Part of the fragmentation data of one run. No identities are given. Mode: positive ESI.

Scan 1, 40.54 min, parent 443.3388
m/z (Th) | norm. int. [%]
:--- | :---
122.1108 | 17
133.1033 | 16
134.0778 | 16
172.1481 | 17
177.0957 | 20
177.1248 | 20
186.1445 | 15
188.1131 | 17
191.1092 | 15
205.1803 | 18
212.0816 | 20
215.1389 | 17
229.1944 | 15
345.2128 | 16
377.2795 | 17
427.2971 | 15
432.2644 | 16
440.3031 | 24
440.3559 | 23
441.2827 | 18
441.3184 | 17
443.3336 | 100

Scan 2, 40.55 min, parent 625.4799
m/z (Th) | norm. int. [%]
:--- | :---
167.0700 | 18
191.1367 | 21
197.0481 | 18
206.0956 | 20
243.1332 | 22
278.1925 | 18
304.2221 | 21
311.2647 | 21
317.2570 | 21
340.2556 | 21
401.7148 | 22
430.2823 | 19
446.4348 | 20
461.3802 | 21
461.7775 | 21
590.8743 | 19
615.7721 | 18
622.3124 | 29
623.2859 | 45
623.3678 | 35
623.4542 | 49
625.4786 | 100

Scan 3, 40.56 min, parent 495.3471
m/z (Th) | norm. int. [%]
:--- | :---
135.1113 | 31
136.0513 | 25
163.0618 | 26
167.1137 | 32
171.1191 | 28
175.1535 | 28
188.1076 | 40
190.0855 | 52
202.1246 | 39
204.1022 | 41
205.0777 | 28
214.0902 | 27
218.1131 | 43
218.1524 | 43
269.1800 | 30
296.2290 | 26
355.3250 | 26
355.3737 | 26
367.3138 | 28
477.3446 | 30
484.3079 | 97
493.3126 | 100

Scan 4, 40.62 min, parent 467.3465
m/z (Th) | norm. int. [%]
:--- | :---
131.0893 | 35
133.0315 | 33
152.0581 | 31
158.1123 | 35
163.0737 | 38
177.1716 | 34
189.1219 | 39
259.0446 | 37
269.2205 | 40
344.2330 | 48
355.2595 | 42
367.3157 | 37
368.2270 | 32
396.3426 | 35
407.2354 | 34
419.2728 | 100
425.3217 | 36
464.3491 | 64
465.2941 | 70
465.3150 | 73
465.3247 | 78
465.3915 | 76

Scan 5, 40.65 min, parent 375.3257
m/z (Th) | norm. int. [%]
:--- | :---
106.0761 | 25
107.0819 | 24
135.1291 | 34
192.0936 | 20
199.1013 | 21
201.0870 | 20
230.1486 | 24
234.0899 | 21
280.1580 | 26
283.9784 | 37
326.2973 | 19
333.1937 | 22
342.4104 | 24
353.8481 | 24
355.3383 | 21
355.9908 | 19
365.2608 | 24
373.2139 | 36
373.2625 | 43
373.3283 | 21
373.3848 | 26
375.3298 | 100

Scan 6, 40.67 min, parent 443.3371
m/z (Th) | norm. int. [%]
:--- | :---
63.9765 | 13
105.0752 | 14
109.0687 | 15
122.1039 | 13
125.0637 | 12
157.1045 | 13
161.1373 | 13
167.0979 | 14
176.8969 | 14
190.0930 | 13
217.1262 | 15
243.1263 | 12
247.1392 | 13
252.1376 | 13
291.1917 | 13
374.1390 | 15
413.2453 | 12
440.2623 | 13
441.2961 | 18
441.3112 | 32
441.3277 | 30
443.3305 | 100

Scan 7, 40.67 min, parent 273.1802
m/z (Th) | norm. int. [%]
:--- | :---
129.0667 | 65
137.1013 | 62
161.1323 | 98
165.0888 | 50
172.0955 | 83
172.9312 | 88
194.8709 | 100
195.1014 | 60
195.8130 | 44
201.0959 | 56
222.0083 | 83
253.1237 | 56
259.1413 | 75
261.0976 | 79
271.2118 | 23
271.3198 | 75

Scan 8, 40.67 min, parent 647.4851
m/z (Th) | norm. int. [%]
:--- | :---
79.9085 | 18
100.9383 | 14
117.0897 | 15
164.9355 | 16
167.0362 | 14
171.1161 | 15
175.1373 | 15
256.1507 | 15
264.2881 | 15
267.1762 | 15
302.0679 | 15
333.2443 | 24
337.2360 | 19
337.2626 | 14
406.4182 | 14
554.3442 | 14
644.4285 | 19
645.4077 | 21
645.4351 | 15
645.5132 | 16
645.6039 | 15
647.4882 | 100

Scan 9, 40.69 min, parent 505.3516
m/z (Th) | norm. int. [%]
:--- | :---
173.0958 | 11
184.0661 | 11
204.1866 | 13
238.1692 | 10
273.1732 | 12
275.1750 | 11
292.1863 | 10
293.1729 | 10
308.0479 | 12
358.2269 | 11
451.3368 | 10
462.3014 | 14
467.3481 | 26
485.2165 | 11
485.3453 | 11
488.3533 | 12
501.3665 | 11
502.3343 | 13
502.3903 | 10
503.3384 | 13
503.4339 | 49
505.3488 | 100

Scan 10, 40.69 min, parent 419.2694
m/z (Th) | norm. int. [%]
:--- | :---
108.0658 | 28
155.0570 | 34
160.1190 | 28
164.1141 | 34
178.1201 | 26
202.1149 | 28
222.1236 | 35
293.1270 | 33
303.7321 | 27
315.2756 | 29
327.2213 | 28
346.1703 | 27
349.2795 | 46
350.2444 | 33
351.2275 | 31
364.2244 | 31
370.7693 | 28
372.1719 | 28
374.2655 | 28
387.2671 | 43
417.2550 | 100
417.3074 | 53

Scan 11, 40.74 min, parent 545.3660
m/z (Th) | norm. int. [%]
:--- | :---
117.0317 | 16
136.9734 | 16
174.0956 | 13
198.9813 | 21
202.1314 | 24
203.1287 | 15
212.1653 | 14
220.1135 | 14
234.1472 | 13
327.1574 | 15
378.3551 | 14
413.2862 | 14
439.2579 | 13
499.4906 | 14
518.2527 | 16
518.3659 | 14
529.4849 | 15
534.3138 | 23
542.3911 | 32
543.3581 | 100
543.5366 | 17
543.7870 | 13

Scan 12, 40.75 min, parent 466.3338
m/z (Th) | norm. int. [%]
:--- | :---
135.1157 | 39
135.1342 | 40
188.1149 | 41
202.1145 | 47
212.1508 | 38
213.1193 | 38
218.1502 | 40
243.1532 | 43
251.0403 | 39
257.1704 | 40
261.8052 | 38
293.2314 | 40
301.1911 | 45
326.2122 | 39
335.9445 | 39
344.2236 | 40
351.2656 | 40
354.9273 | 40
419.2672 | 59
464.3151 | 100
464.3729 | 53
466.3303 | 52

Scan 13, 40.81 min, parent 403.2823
m/z (Th) | norm. int. [%]
:--- | :---
105.0834 | 13
121.1019 | 15
150.0401 | 22
179.0563 | 16
182.0997 | 14
189.0883 | 13
203.1173 | 16
242.8135 | 14
251.0403 | 14
253.9597 | 20
290.2290 | 13
300.1704 | 18
304.1279 | 12
332.2082 | 15
338.3687 | 14
340.2146 | 15
340.3467 | 14
389.2073 | 15
400.3304 | 13
401.2121 | 13
401.2898 | 30
403.2874 | 100

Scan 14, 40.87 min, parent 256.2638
m/z (Th) | norm. int. [%]
:--- | :---
95.0864 | 15
122.0929 | 33
161.2080 | 27
199.1410 | 36
211.1121 | 40
216.9709 | 14
236.0506 | 23
239.0817 | 4
240.1614 | 28
256.2607 | 100

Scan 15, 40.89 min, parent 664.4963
m/z (Th) | norm. int. [%]
:--- | :---
123.1190 | 21
182.0912 | 24
225.2132 | 29
268.2636 | 21
319.2421 | 24
325.2368 | 23
326.2363 | 36
327.2283 | 28
327.3326 | 22
379.1511 | 22
504.3179 | 20
523.4695 | 72
524.4725 | 43
597.4047 | 28
647.2776 | 20
648.4034 | 24
661.3470 | 20
661.4482 | 59
661.5112 | 24
662.4222 | 22
662.4568 | 61
664.5029 | 100

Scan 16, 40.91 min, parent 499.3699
m/z (Th) | norm. int. [%]
:--- | :---
153.0309 | 14
201.1221 | 20
218.1173 | 19
242.1096 | 20
242.1271 | 19
258.1561 | 15
269.1785 | 18
296.7278 | 15
326.2186 | 14
336.2207 | 15
369.2547 | 14
372.2173 | 74
373.2166 | 28
464.2788 | 18
466.3591 | 17
484.3069 | 87
485.3103 | 71
486.3116 | 22
487.3169 | 14
496.3054 | 14
497.3519 | 85
499.3714 | 100

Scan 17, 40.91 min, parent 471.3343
m/z (Th) | norm. int. [%]
:--- | :---
115.0400 | 10
123.0460 | 11
129.1524 | 10
147.0806 | 9
242.1504 | 9
248.1559 | 10
258.1433 | 10
327.1782 | 11
339.1952 | 9
369.2815 | 12
369.3273 | 11
370.3100 | 11
392.7845 | 10
397.3018 | 9
404.3000 | 9
409.3493 | 9
454.2691 | 10
468.3441 | 13
469.1833 | 10
469.3288 | 100
469.5163 | 11
471.3311 | 46

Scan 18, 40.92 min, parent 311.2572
m/z (Th) | norm. int. [%]
:--- | :---
105.0710 | 32
150.9448 | 30
151.1060 | 34
157.1264 | 39
177.1692 | 28
179.1517 | 25
188.1485 | 38
193.1895 | 29
197.1591 | 29
219.2082 | 40
221.9814 | 23
238.1324 | 21
262.2295 | 22
279.2241 | 25
282.1120 | 23
296.2964 | 25
308.8861 | 19
309.1324 | 28
311.2566 | 100

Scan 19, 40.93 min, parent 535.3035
m/z (Th) | norm. int. [%]
:--- | :---
152.0755 | 34
216.1337 | 34
235.1652 | 30
256.9720 | 35
267.2928 | 40
268.1680 | 31
334.3455 | 33
340.0085 | 36
409.1923 | 30
427.9245 | 30
438.2446 | 32
464.3000 | 31
465.3308 | 41
467.3170 | 34
519.3232 | 30
531.5902 | 37
532.2598 | 31
532.3599 | 96
532.3950 | 82
532.7599 | 32
533.3743 | 39
535.3011 | 100

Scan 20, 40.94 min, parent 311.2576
m/z (Th) | norm. int. [%]
:--- | :---
135.1107 | 38
137.1337 | 29
139.0098 | 44
165.0834 | 37
169.1628 | 27
185.7939 | 25
195.1317 | 31
214.1650 | 39
230.2031 | 44
251.2413 | 29
260.8113 | 31
266.2049 | 22
279.2274 | 19
280.2281 | 34
299.1440 | 40
301.9638 | 26
304.8524 | 11
309.1311 | 100
309.1691 | 31
309.2040 | 17
309.2810 | 19

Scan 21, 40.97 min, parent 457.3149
m/z (Th) | norm. int. [%]
:--- | :---
147.1216 | 51
151.1109 | 62
177.1638 | 55
218.1235 | 62
218.1555 | 82
232.1322 | 75
233.1479 | 50
235.1744 | 49
254.0797 | 65
281.9918 | 59
322.1979 | 54
431.2027 | 49
437.4099 | 76
443.1997 | 51
443.3530 | 53
446.2524 | 54
447.1266 | 55
454.3199 | 67
455.2021 | 52
455.3094 | 71
455.3595 | 100
455.5328 | 50

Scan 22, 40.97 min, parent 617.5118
m/z (Th) | norm. int. [%]
:--- | :---
146.0599 | 46
170.0822 | 46
174.0205 | 46
175.1476 | 45
216.1338 | 50
227.2021 | 45
233.1540 | 49
318.1773 | 50
338.2107 | 46
381.1635 | 61
429.8477 | 46
442.2374 | 46
485.2010 | 49
489.3425 | 51
507.2787 | 46
549.3921 | 48
551.3113 | 47
614.4854 | 48
615.3619 | 48
615.3997 | 67
615.4679 | 100
615.5693 | 75

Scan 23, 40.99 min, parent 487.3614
m/z (Th) | norm. int. [%]
:--- | :---
113.1008 | 13
141.0667 | 13
181.1431 | 14
194.1196 | 15
202.1464 | 17
226.1099 | 15
234.1453 | 14
297.2424 | 21
298.2443 | 27
300.1704 | 14
312.1874 | 14
326.1797 | 14
339.2068 | 13
364.2897 | 14
403.2859 | 14
441.3063 | 13
442.3805 | 13
467.3782 | 14
484.3126 | 26
485.2044 | 16
485.3633 | 38
487.3612 | 100

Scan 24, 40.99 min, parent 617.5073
m/z (Th) | norm. int. [%]
:--- | :---
202.0446 | 30
202.1181 | 47
203.1598 | 29
212.0668 | 29
222.1448 | 29
281.1749 | 36
284.2574 | 30
321.2855 | 30
337.2321 | 32
338.2114 | 30
349.1928 | 30
363.2051 | 32
365.2049 | 36
482.7984 | 32
515.8833 | 35
529.3657 | 29
614.4401 | 100
614.5127 | 46
614.7599 | 34
615.3665 | 61
615.4074 | 35
615.4879 | 61

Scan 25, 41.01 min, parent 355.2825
m/z (Th) | norm. int. [%]
:--- | :---
107.0865 | 20
109.0980 | 15
137.0480 | 13
192.2378 | 16
198.0905 | 17
218.1034 | 11
240.7793 | 13
248.1974 | 15
261.1880 | 12
262.2979 | 16
263.1810 | 18
268.2504 | 13
276.9500 | 12
295.2919 | 14
321.3180 | 13
331.8789 | 13
338.3398 | 18
339.3479 | 15
347.7308 | 16
353.0122 | 15
353.2437 | 40
355.2787 | 100

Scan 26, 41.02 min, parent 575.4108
m/z (Th) | norm. int. [%]
:--- | :---
171.0176 | 16
213.1108 | 17
218.1669 | 16
248.1066 | 18
258.1952 | 16
299.1760 | 17
369.2368 | 18
419.2624 | 18
445.4017 | 33
481.4760 | 17
487.3184 | 18
504.2887 | 19
505.1642 | 16
536.4076 | 17
541.8417 | 20
556.3744 | 20
558.5810 | 17
572.5179 | 17
573.3660 | 27
573.4279 | 30
573.4716 | 26
575.4052 | 100

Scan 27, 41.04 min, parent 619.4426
m/z (Th) | norm. int. [%]
:--- | :---
124.9370 | 20
196.0970 | 20
223.1682 | 21
243.1201 | 19
253.1268 | 19
258.1563 | 24
261.2711 | 19
267.1859 | 27
281.1779 | 21
312.2370 | 19
337.2363 | 20
484.2545 | 20
494.3880 | 23
507.3341 | 29
510.3697 | 19
512.5957 | 19
544.5470 | 21
616.4507 | 44
617.4148 | 58
617.4329 | 30
617.5062 | 100
619.4390 | 81

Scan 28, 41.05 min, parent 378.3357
m/z (Th) | norm. int. [%]
:--- | :---
133.0958 | 9
149.0743 | 11
198.0226 | 8
218.0387 | 12
222.2508 | 10
239.0290 | 11
243.1600 | 9
247.1169 | 8
261.2480 | 9
264.2652 | 19
278.2376 | 11
285.2767 | 11
306.2773 | 16
318.2729 | 9
320.2874 | 8
365.1582 | 9
369.2964 | 12
375.2278 | 17
376.2316 | 20
376.2903 | 18
376.8277 | 10
378.3341 | 100

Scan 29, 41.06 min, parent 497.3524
m/z (Th) | norm. int. [%]
:--- | :---
121.0950 | 20
122.1058 | 19
153.0012 | 21
179.1516 | 18
200.1295 | 20
201.1181 | 21
202.2052 | 18
222.0671 | 19
242.1161 | 29
246.1613 | 20
276.8463 | 20
342.2412 | 31
358.2228 | 19
378.3036 | 23
480.3578 | 19
482.3359 | 25
484.3028 | 22
494.3183 | 21
494.5756 | 28
495.2842 | 25
495.3375 | 100
497.3453 | 67

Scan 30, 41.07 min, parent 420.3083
m/z (Th) | norm. int. [%]
:--- | :---
109.0707 | 5
121.1236 | 5
137.0546 | 5
153.0526 | 15
154.0625 | 7
178.1234 | 4
204.9974 | 4
205.0600 | 4
276.2383 | 4
281.1745 | 5
282.1836 | 7
283.1819 | 6
295.2091 | 5
315.7137 | 4
339.1917 | 4
346.3149 | 4
348.2417 | 4
377.3766 | 4
389.3021 | 5
418.2857 | 4
418.3218 | 5
420.3061 | 100

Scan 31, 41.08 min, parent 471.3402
m/z (Th) | norm. int. [%]
:--- | :---
135.0669 | 12
161.0843 | 18
189.9476 | 13
227.1183 | 11
228.1383 | 12
259.1028 | 13
271.2018 | 13
274.1800 | 11
308.2261 | 11
348.1712 | 13
370.3179 | 11
382.3254 | 13
392.3277 | 12
431.2920 | 23
432.2971 | 11
433.3179 | 13
446.2947 | 14
452.2881 | 12
468.3367 | 13
469.2431 | 20
469.3242 | 100
471.3343 | 75

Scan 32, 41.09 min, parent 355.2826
m/z (Th) | norm. int. [%]
:--- | :---
91.0525 | 30
95.0864 | 20
109.0915 | 24
114.1286 | 33
136.1645 | 23
163.1476 | 31
172.9128 | 21
217.0264 | 23
217.0587 | 29
282.2792 | 20
289.1152 | 23
303.3062 | 23
308.0900 | 22
323.7061 | 27
324.3862 | 20
331.3132 | 25
336.2610 | 21
338.3358 | 50
339.1551 | 51
353.2434 | 50
353.3324 | 22
355.2793 | 100

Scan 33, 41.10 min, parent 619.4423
m/z (Th) | norm. int. [%]
:--- | :---
162.0573 | 13
195.1568 | 13
285.1898 | 12
302.1403 | 12
307.1135 | 13
307.2668 | 12
309.2288 | 14
343.2725 | 14
353.2430 | 12
483.2303 | 20
518.4510 | 12
553.3051 | 11
554.4469 | 12
574.7913 | 13
616.4874 | 20
616.5654 | 20
617.3205 | 13
617.3746 | 14
617.4393 | 29
617.5139 | 58
617.9311 | 12
619.4393 | 100

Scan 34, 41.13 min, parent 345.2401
m/z (Th) | norm. int. [%]
:--- | :---
94.0443 | 25
124.0828 | 31
143.0813 | 23
163.1555 | 17
180.0635 | 27
228.1837 | 21
232.7660 | 28
246.9144 | 7
256.1923 | 20
263.2743 | 25
290.1850 | 19
305.1899 | 15
326.1905 | 30
326.2480 | 18
330.2107 | 10
331.9691 | 10
343.1183 | 18
343.1624 | 22
343.3761 | 9
343.4056 | 15
345.2381 | 100

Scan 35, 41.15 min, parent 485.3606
m/z (Th) | norm. int. [%]
:--- | :---
97.0610 | 12
130.0652 | 13
147.1173 | 12
202.1128 | 15
203.1261 | 12
204.0993 | 12
249.1904 | 13
266.1442 | 12
305.0931 | 13
356.2333 | 12
373.2251 | 11
415.3003 | 12
465.3542 | 13
468.4112 | 16
469.3222 | 21
472.2708 | 12
474.2693 | 17
482.2961 | 21
482.3622 | 23
483.3826 | 80
483.4678 | 17
485.3617 | 100

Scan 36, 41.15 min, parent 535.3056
m/z (Th) | norm. int. [%]
:--- | :---
105.0815 | 13
124.9995 | 14
137.0628 | 14
151.0797 | 13
155.0526 | 13
180.1091 | 13
185.1339 | 14
202.8513 | 13
253.1211 | 16
257.2632 | 13
259.1707 | 20
264.2758 | 15
267.9704 | 14
401.3760 | 14
403.3466 | 20
435.2709 | 14
532.3031 | 13
532.3979 | 24
533.2830 | 31
533.3291 | 14
533.4066 | 27
535.3029 | 100

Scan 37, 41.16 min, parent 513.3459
m/z (Th) | norm. int. [%]
:--- | :---
146.1037 | 25
149.0579 | 29
171.0176 | 28
173.0833 | 31
174.0950 | 27
216.1667 | 27
219.0530 | 26
228.1390 | 26
298.2359 | 25
300.2328 | 36
315.1425 | 28
377.3699 | 27
457.2846 | 26
496.3743 | 34
499.4867 | 27
500.3447 | 28
510.3456 | 25
510.3879 | 74
510.8337 | 30
511.3441 | 37
511.3901 | 31
513.3491 | 100

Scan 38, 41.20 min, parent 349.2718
m/z (Th) | norm. int. [%]
:--- | :---
106.0659 | 6
109.1079 | 7
139.1012 | 7
167.0847 | 6
177.0420 | 6
177.1241 | 6
206.0804 | 8
215.1701 | 6
236.0289 | 6
290.2622 | 7
293.6802 | 9
297.2348 | 7
299.1439 | 8
303.0116 | 6
315.2048 | 6
328.9680 | 6
343.9466 | 5
346.9068 | 7
347.1290 | 6
347.2079 | 7
347.2841 | 15
349.2688 | 100

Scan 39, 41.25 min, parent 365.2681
m/z (Th) | norm. int. [%]
:--- | :---
54.9091 | 12
107.0578 | 15
108.0497 | 16
111.1157 | 13
201.0288 | 10
216.2574 | 11
221.2186 | 10
226.9483 | 14
236.2377 | 12
237.2198 | 12
241.2024 | 11
252.1257 | 15
289.2616 | 14
299.2450 | 12
305.2510 | 14
321.1507 | 11
325.2258 | 12
362.2401 | 13
363.2055 | 10
363.2528 | 48
363.2870 | 23
365.2691 | 100

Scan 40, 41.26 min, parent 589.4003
m/z (Th) | norm. int. [%]
:--- | :---
164.0001 | 17
272.1302 | 21
288.8154 | 16
290.1348 | 18
292.1705 | 19
294.1452 | 16
308.1170 | 37
333.2409 | 16
406.2230 | 18
406.2631 | 18
444.3702 | 16
462.2733 | 16
490.3435 | 16
521.3863 | 18
576.4399 | 34
586.4600 | 22
587.2455 | 16
587.2789 | 23
587.4100 | 49
587.4549 | 22
587.5067 | 22
589.4021 | 100

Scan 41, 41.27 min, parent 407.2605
m/z (Th) | norm. int. [%]
:--- | :---
100.0516 | 12
117.0686 | 12
127.0286 | 13
150.0575 | 14
153.1398 | 17
155.0082 | 12
195.1159 | 14
195.1409 | 13
217.1562 | 12
241.1655 | 16
243.1117 | 13
252.1247 | 23
264.2701 | 13
282.1451 | 15
283.1396 | 14
319.2367 | 12
345.7910 | 16
375.3451 | 13
404.3129 | 15
405.3034 | 24
405.3571 | 18
407.2591 | 100

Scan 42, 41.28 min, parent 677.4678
m/z (Th) | norm. int. [%]
:--- | :---
173.1323 | 38
198.0852 | 40
221.0620 | 47
243.1613 | 41
281.2556 | 39
300.2711 | 44
301.1883 | 48
307.2367 | 41
327.2336 | 51
339.2626 | 42
349.2714 | 57
350.2230 | 48
357.2695 | 41
369.2258 | 38
380.2574 | 51
470.3633 | 42
537.4888 | 92
537.5326 | 37
538.4887 | 37
668.9651 | 40
674.4619 | 63
675.4855 | 100

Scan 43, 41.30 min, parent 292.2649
m/z (Th) | norm. int. [%]
:--- | :---
109.9908 | 86
122.0953 | 59
145.8250 | 53
152.9895 | 47
159.1247 | 71
162.0578 | 83
190.1153 | 53
196.9699 | 69
208.1702 | 33
231.1975 | 76
237.1553 | 67
290.2802 | 100

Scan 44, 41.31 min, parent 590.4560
m/z (Th) | norm. int. [%]
:--- | :---
129.9812 | 34
133.1033 | 32
152.1177 | 40
173.0833 | 33
251.1823 | 33
256.2626 | 52
309.1294 | 32
310.1499 | 35
337.2361 | 31
448.3061 | 33
525.3434 | 35
529.5402 | 31
554.8721 | 36
576.4494 | 64
577.4618 | 51
587.3571 | 32
587.3922 | 57
587.4348 | 51
587.5303 | 36
588.3549 | 32
588.4162 | 46
590.4563 | 100

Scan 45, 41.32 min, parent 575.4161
m/z (Th) | norm. int. [%]
:--- | :---
150.1230 | 26
151.0795 | 26
164.0457 | 27
169.1038 | 25
223.1714 | 41
248.1198 | 34
292.2032 | 26
341.1433 | 30
397.3066 | 26
402.3362 | 26
485.2092 | 36
489.1633 | 34
501.2244 | 27
535.2766 | 26
535.4174 | 25
541.3137 | 25
550.5919 | 32
556.2520 | 35
558.3784 | 29
573.2486 | 100
573.4102 | 69
573.4164 | 56

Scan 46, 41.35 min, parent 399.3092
m/z (Th) | norm. int. [%]
:--- | :---
98.9843 | 19
174.1181 | 13
175.1350 | 14
190.1290 | 13
226.1700 | 15
264.2790 | 17
286.0542 | 16
286.1517 | 13
298.2481 | 16
312.2984 | 18
323.1741 | 14
341.3530 | 13
342.2169 | 13
353.1617 | 18
358.1490 | 13
379.3140 | 16
396.3054 | 26
396.3813 | 29
397.2515 | 20
397.3590 | 17
397.3884 | 18
399.3084 | 100

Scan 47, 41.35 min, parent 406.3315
m/z (Th) | norm. int. [%]
:--- | :---
70.8929 | 19
176.1601 | 17
180.1411 | 17
196.1447 | 15
203.0439 | 18
229.1311 | 15
235.1538 | 14
252.1129 | 15
255.2038 | 15
308.3037 | 17
320.2567 | 14
327.2656 | 16
347.3119 | 15
363.1979 | 15
373.2980 | 18
377.3273 | 15
389.3058 | 14
391.2385 | 18
395.2131 | 16
404.2736 | 17
404.3972 | 14
406.3300 | 100

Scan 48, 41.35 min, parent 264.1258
m/z (Th) | norm. int. [%]
:--- | :---
119.0843 | 76
149.1331 | 82
152.1005 | 92
192.1330 | 74
202.1184 | 100
249.0785 | 69
249.1758 | 25
262.1530 | 100

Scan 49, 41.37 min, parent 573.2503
m/z (Th) | norm. int. [%]
:--- | :---
135.0487 | 19
135.0649 | 25
176.9976 | 21
201.1808 | 24
271.7265 | 18
300.2119 | 19
345.7866 | 20
353.2922 | 20
355.1896 | 21
424.3892 | 20
446.2956 | 18
472.5253 | 24
485.2042 | 27
491.2678 | 21
522.2485 | 19
526.3052 | 22
527.2818 | 20
560.3352 | 20
570.4368 | 29
571.3605 | 31
571.4112 | 43
573.2546 | 100

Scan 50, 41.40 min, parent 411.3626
m/z (Th) | norm. int. [%]
:--- | :---
109.1020 | 100
132.0956 | 63
133.1008 | 52
149.0892 | 90
171.0096 | 54
184.0907 | 64
201.1581 | 53
205.1628 | 59
229.1190 | 55
240.1741 | 55
252.1257 | 55
260.1283 | 52
278.2152 | 54
281.6985 | 59
282.1353 | 56
301.1288 | 52
315.2621 | 63
322.2913 | 56
394.2999 | 52
408.3044 | 97
409.2827 | 69
409.3293 | 87

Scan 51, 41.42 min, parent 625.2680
m/z (Th) | norm. int. [%]
:--- | :---
176.9975 | 18
187.1193 | 25
202.1217 | 23
275.1558 | 19
343.1808 | 18
363.2960 | 22
451.1831 | 19
466.2337 | 41
467.2381 | 18
497.3683 | 19
521.2510 | 19
522.2618 | 27
524.3315 | 20
538.2528 | 24
539.2742 | 26
565.2475 | 54
565.2924 | 23
582.2746 | 22
621.4495 | 24
621.5922 | 20
623.4554 | 20
625.2674 | 100

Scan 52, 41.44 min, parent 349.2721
m/z (Th) | norm. int. [%]
:--- | :---
118.9538 | 29
123.0460 | 27
173.1351 | 30
228.1503 | 19
243.1324 | 33
258.1179 | 21
263.1190 | 25
275.1389 | 34
280.0586 | 28
282.1489 | 23
289.2031 | 20
289.2505 | 21
290.2489 | 36
304.2558 | 34
309.3372 | 19
330.0223 | 20
330.1559 | 22
334.1495 | 22
334.2513 | 20
347.1924 | 24
347.2527 | 57
349.2735 | 100

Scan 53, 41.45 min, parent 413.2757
m/z (Th) | norm. int. [%]
:--- | :---
122.0862 | 31
123.8989 | 29
128.0858 | 31
143.0811 | 33
147.1144 | 32
172.1345 | 32
179.1066 | 33
188.1704 | 32
215.1790 | 36
223.1740 | 28
225.1866 | 29
228.1803 | 28
282.2725 | 31
300.1975 | 29
301.1560 | 34
346.3222 | 26
353.3849 | 26
371.2176 | 26
377.2800 | 29
410.1908 | 37
411.3035 | 29
413.2799 | 100

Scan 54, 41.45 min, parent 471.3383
m/z (Th) | norm. int. [%]
:--- | :---
187.0538 | 25
190.1257 | 29
191.1828 | 24
196.1330 | 24
203.1311 | 24
219.1141 | 26
227.1872 | 36
244.1442 | 26
312.2994 | 27
344.2273 | 27
367.2058 | 27
370.3217 | 26
409.3254 | 29
410.2632 | 26
426.3058 | 25
431.2755 | 26
436.3655 | 24
439.3488 | 26
455.2106 | 25
468.3480 | 40
468.3617 | 32
469.3403 | 100

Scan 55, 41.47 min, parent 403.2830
m/z (Th) | norm. int. [%]
:--- | :---
125.0770 | 23
128.1197 | 20
130.0876 | 21
149.1377 | 26
151.0745 | 18
172.1126 | 19
235.0650 | 23
284.2774 | 19
318.2736 | 27
337.2794 | 18
338.2368 | 19
346.2744 | 21
356.2543 | 24
358.2877 | 22
385.2722 | 17
386.2761 | 33
386.3135 | 21
388.1917 | 20
388.2466 | 21
400.3807 | 17
401.2750 | 22
403.2868 | 100

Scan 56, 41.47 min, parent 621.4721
m/z (Th) | norm. int. [%]
:--- | :---
106.0702 | 23
189.1511 | 24
254.2576 | 22
262.2494 | 35
306.1353 | 26
308.2263 | 32
337.2333 | 52
420.2190 | 22
493.2497 | 29
500.2192 | 23
503.2434 | 35
538.2537 | 60
602.6001 | 29
608.2493 | 30
617.5483 | 27
618.4496 | 43
618.5026 | 35
619.3936 | 27
619.4507 | 23
619.4713 | 26
619.6030 | 23
621.4742 | 100

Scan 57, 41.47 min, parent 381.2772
m/z (Th) | norm. int. [%]
:--- | :---
110.0970 | 17
155.9747 | 17
159.1244 | 15
175.1452 | 19
192.2043 | 19
268.0219 | 18
271.2479 | 15
289.0479 | 15
306.2725 | 32
307.2636 | 19
310.3210 | 19
315.2937 | 15
316.0285 | 15
324.2933 | 16
329.9178 | 15
361.3126 | 18
378.2938 | 31
378.3266 | 36
379.1522 | 18
379.2861 | 40
379.3408 | 26
381.2760 | 100

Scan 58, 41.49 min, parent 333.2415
m/z (Th) | norm. int. [%]
:--- | :---
72.0611 | 11
91.0526 | 9
121.0954 | 9
137.1247 | 7
149.1379 | 12
153.1247 | 8
210.9593 | 9
240.2641 | 7
240.8964 | 3
243.8123 | 5
273.2626 | 8
288.8082 | 10
301.2438 | 8
301.3499 | 3
302.1097 | 11
302.7979 | 4
304.3049 | 3
304.3535 | 6
307.6928 | 7
331.2016 | 5
331.2547 | 7
333.2424 | 100

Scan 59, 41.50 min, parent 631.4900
m/z (Th) | norm. int. [%]
:--- | :---
216.0624 | 16
266.2779 | 25
267.9148 | 18
270.0051 | 16
293.2349 | 15
316.1207 | 15
333.2302 | 15
349.2450 | 15
352.3062 | 15
403.6615 | 15
407.2369 | 17
457.3692 | 18
582.2148 | 16
604.9002 | 16
610.4096 | 16
613.3066 | 19
628.2963 | 22
628.4268 | 28
628.4623 | 24
628.4814 | 22
629.4370 | 36
631.4877 | 100

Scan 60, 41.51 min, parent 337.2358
m/z (Th) | norm. int. [%]
:--- | :---
97.1000 | 12
114.0905 | 12
146.0242 | 12
147.1171 | 11
150.1229 | 12
159.1095 | 10
190.1644 | 10
201.1779 | 11
213.1105 | 11
218.1619 | 13
228.2197 | 11
229.0044 | 11
241.2946 | 11
268.1751 | 10
276.1363 | 12
280.2121 | 12
293.2484 | 14
303.3066 | 12
304.2146 | 11
333.2419 | 10
335.2603 | 27
337.2356 | 100

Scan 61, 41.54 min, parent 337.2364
m/z (Th) | norm. int. [%]
:--- | :---
109.0708 | 8
109.1061 | 7
111.0966 | 7
122.9492 | 7
135.1364 | 7
185.1823 | 7
191.0648 | 7
212.0726 | 7
229.1428 | 7
232.8236 | 7
251.2230 | 12
266.2866 | 7
274.1079 | 9
301.2841 | 7
304.3117 | 7
309.1138 | 8
318.2454 | 9
333.2963 | 7
335.2506 | 8
335.2597 | 8
335.3250 | 9
337.2356 | 100

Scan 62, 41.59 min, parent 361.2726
m/z (Th) | norm. int. [%]
:--- | :---
92.0152 | 10
106.0617 | 7
106.0826 | 8
107.0658 | 8
121.0035 | 9
124.0829 | 7
135.0787 | 6
161.1224 | 7
175.1112 | 8
179.1454 | 9
191.1776 | 7
256.9122 | 7
290.2529 | 6
329.1854 | 6
333.3146 | 7
335.7185 | 6
341.2131 | 7
358.2219 | 9
359.1353 | 7
359.2617 | 14
359.3313 | 7
361.2703 | 100

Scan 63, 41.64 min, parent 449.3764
m/z (Th) | norm. int. [%]
:--- | :---
121.0996 | 12
145.0956 | 14
191.1087 | 11
209.1406 | 14
235.1594 | 14
357.1067 | 11
377.2879 | 11
381.0165 | 11
381.1601 | 11
382.2926 | 11
383.7967 | 12
409.2372 | 11
428.2461 | 13
428.3736 | 12
430.3184 | 11
434.3701 | 21
446.3384 | 12
446.7908 | 12
447.3013 | 26
447.3271 | 15
447.3794 | 25
449.3764 | 100

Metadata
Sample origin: Mus musculus
Mass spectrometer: maXis
This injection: material: feces
Data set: Autism MIA mouse model 20140808
